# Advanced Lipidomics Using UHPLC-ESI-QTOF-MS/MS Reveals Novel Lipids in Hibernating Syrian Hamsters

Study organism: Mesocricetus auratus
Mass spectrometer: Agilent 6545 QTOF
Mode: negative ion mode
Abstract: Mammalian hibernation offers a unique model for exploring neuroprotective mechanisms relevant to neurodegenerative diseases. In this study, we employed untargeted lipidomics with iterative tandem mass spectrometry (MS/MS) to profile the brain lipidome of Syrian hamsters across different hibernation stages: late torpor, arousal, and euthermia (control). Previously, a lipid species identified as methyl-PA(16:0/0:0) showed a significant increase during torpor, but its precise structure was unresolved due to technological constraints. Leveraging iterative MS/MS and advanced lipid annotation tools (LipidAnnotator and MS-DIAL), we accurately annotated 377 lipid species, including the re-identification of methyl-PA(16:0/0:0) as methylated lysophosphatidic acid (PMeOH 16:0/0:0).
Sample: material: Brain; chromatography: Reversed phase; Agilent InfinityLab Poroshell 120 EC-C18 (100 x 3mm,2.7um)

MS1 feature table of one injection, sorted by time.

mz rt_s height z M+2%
471.002 900 5.7e2 - -
605.023 902 7.1e2 - -
482.317 903 5.8e2 - -
118.969 903 1.1e3 - -
279.232 904 1.1e3 - -
143.991 904 2.9e3 - -
157.123 904 7.4e2 - -
294.180 905 6.1e2 - -
359.030 905 1.9e3 - -
327.182 905 8.9e2 - -
437.435 905 5.7e2 - -
1071.894 906 1.3e3 - -
1134.890 906 7.5e2 1 -
121.029 907 1.0e3 - -
1072.898 908 9.7e2 - -
353.201 908 7.6e2 - -
132.923 908 1.5e3 - -
288.030 908 8.3e2 - -
427.018 909 1.5e3 - -
495.041 910 6.0e2 - -
633.018 910 1.2e3 - -
605.021 910 6.7e2 - -
551.026 912 2.1e3 - -
430.016 912 5.8e2 - -
143.021 914 6.3e2 - -
337.204 915 6.5e2 - -
240.968 915 6.1e2 - -
319.015 917 6.2e2 - -
605.019 918 6.3e2 - -
341.199 918 6.2e2 - -
326.187 918 2.4e3 - -
610.967 918 5.6e2 - -
199.006 919 5.8e2 - -
983.019 919 1.5e3 - -
80.917 919 6.4e2 - -
509.021 921 6.8e2 - -
619.032 922 6.2e2 - -
345.015 924 1.5e3 - -
313.167 926 6.4e2 - -
529.273 926 6.3e2 - -
